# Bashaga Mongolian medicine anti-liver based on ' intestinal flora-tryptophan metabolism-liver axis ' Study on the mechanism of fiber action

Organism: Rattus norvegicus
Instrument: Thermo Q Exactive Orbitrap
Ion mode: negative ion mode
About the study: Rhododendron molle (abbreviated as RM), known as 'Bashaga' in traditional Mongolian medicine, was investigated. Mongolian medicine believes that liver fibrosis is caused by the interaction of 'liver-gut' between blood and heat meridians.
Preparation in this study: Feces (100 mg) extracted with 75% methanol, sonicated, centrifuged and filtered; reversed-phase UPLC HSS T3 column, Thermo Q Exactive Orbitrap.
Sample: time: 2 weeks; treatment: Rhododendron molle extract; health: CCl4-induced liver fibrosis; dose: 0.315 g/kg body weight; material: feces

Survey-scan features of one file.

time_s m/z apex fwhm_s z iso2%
552 459.312 1.8e5 11 1 -
552 543.370 1.4e5 11 - -
552 443.244 1.4e5 13 - -
552 387.290 8.6e4 17 - -
552 355.231 8.4e4 19 - -
552 249.149 8.0e4 13 - -
552 265.148 4.5e4 21 - -
552 552.399 3.8e4 11 - -
554 521.293 4.1e5 15 1 -
554 580.234 9.3e4 9 - -
554 609.471 3.5e4 30 - -
554 123.007 3.1e4 28 - -
556 465.304 4.3e5 192 - -
556 479.337 3.9e5 19 1 -
556 442.295 3.5e5 9 1 -
556 461.327 3.2e5 9 1 -
556 434.153 3.1e5 11 1 33
556 621.507 3.1e5 6 - -
556 464.094 2.7e5 15 - -
556 354.187 2.4e5 11 - -
556 451.142 1.7e5 11 - -
556 548.297 1.5e5 9 - -
556 568.361 1.4e5 9 - -
556 501.320 1.3e5 9 - -
556 383.220 1.0e5 6 - -
556 491.374 9.5e4 6 - -
556 463.289 8.3e4 99 - -
556 428.117 8.1e4 11 - -
556 580.333 7.9e4 9 - -
556 422.128 7.3e4 17 - -
556 365.269 6.3e4 17 - -
559 435.233 5.1e5 9 1 -
559 491.337 4.2e5 11 1 -
559 563.343 4.2e5 11 1 -
559 653.444 3.8e5 9 - -
559 398.176 3.8e5 9 - -
559 397.189 3.5e5 9 - -
559 415.179 3.3e5 9 - -
559 467.172 3.1e5 15 1 26
559 428.186 3.0e5 11 - -
559 447.189 3.0e5 13 1 30
559 443.316 2.4e5 9 - -
559 499.109 2.2e5 11 1 -
559 481.170 2.0e5 11 - -
559 335.236 1.9e5 9 - -
559 440.186 1.8e5 9 - -
559 467.157 1.8e5 6 - -
559 442.165 1.6e5 9 - -
559 444.181 1.5e5 13 - -
559 389.155 1.4e5 9 - -
559 652.435 1.2e5 9 - -
559 457.296 1.2e5 13 - -
559 416.174 1.1e5 13 - -
559 513.319 9.7e4 13 - -
559 545.114 9.5e4 13 - -
559 508.372 8.9e4 54 - -
559 403.179 7.7e4 9 - -
561 461.363 3.6e5 9 1 -
561 114.933 3.5e5 76 - -
561 745.435 2.6e5 9 - -
561 523.304 2.1e5 9 - -
561 216.012 8.9e4 139 - -
561 219.946 7.0e4 52 - -
561 539.336 6.9e4 9 - -
561 535.158 6.8e4 11 - -
561 589.302 5.0e4 15 - -
561 515.176 4.9e4 11 - -
561 547.114 3.7e4 13 - -
563 137.891 2.8e5 24 - -
563 447.311 2.3e5 9 - -
563 496.328 2.1e5 9 - -
563 533.257 2.0e5 15 1 -
563 503.209 1.6e5 13 - -
563 595.235 1.3e5 9 - -
563 425.267 9.8e4 13 - -
563 555.241 6.9e4 9 - -
563 519.278 6.2e4 11 - -
563 466.280 6.1e4 15 - -
563 483.166 6.0e4 11 - -
563 579.426 3.8e4 45 - -
565 604.194 5.9e5 9 1 98
565 543.278 5.0e5 9 - -
565 667.421 4.2e5 9 1 -
565 150.888 2.2e5 32 - -
565 507.368 2.2e5 34 - -
565 336.254 1.8e5 6 - -
565 118.898 1.8e5 34 - -
565 527.304 1.3e5 28 1 -
565 471.311 1.2e5 19 1 -
565 218.876 1.1e5 17 - -
565 631.525 9.4e4 26 1 -
565 336.858 8.1e4 15 - -
565 120.895 7.4e4 19 - -
565 455.283 6.9e4 11 - -
565 138.889 6.5e4 30 - -
565 338.858 6.5e4 6 - -
565 148.969 5.2e4 32 - -
565 598.298 5.0e4 15 - -
565 247.892 4.7e4 30 - -
565 362.875 4.2e4 39 - -
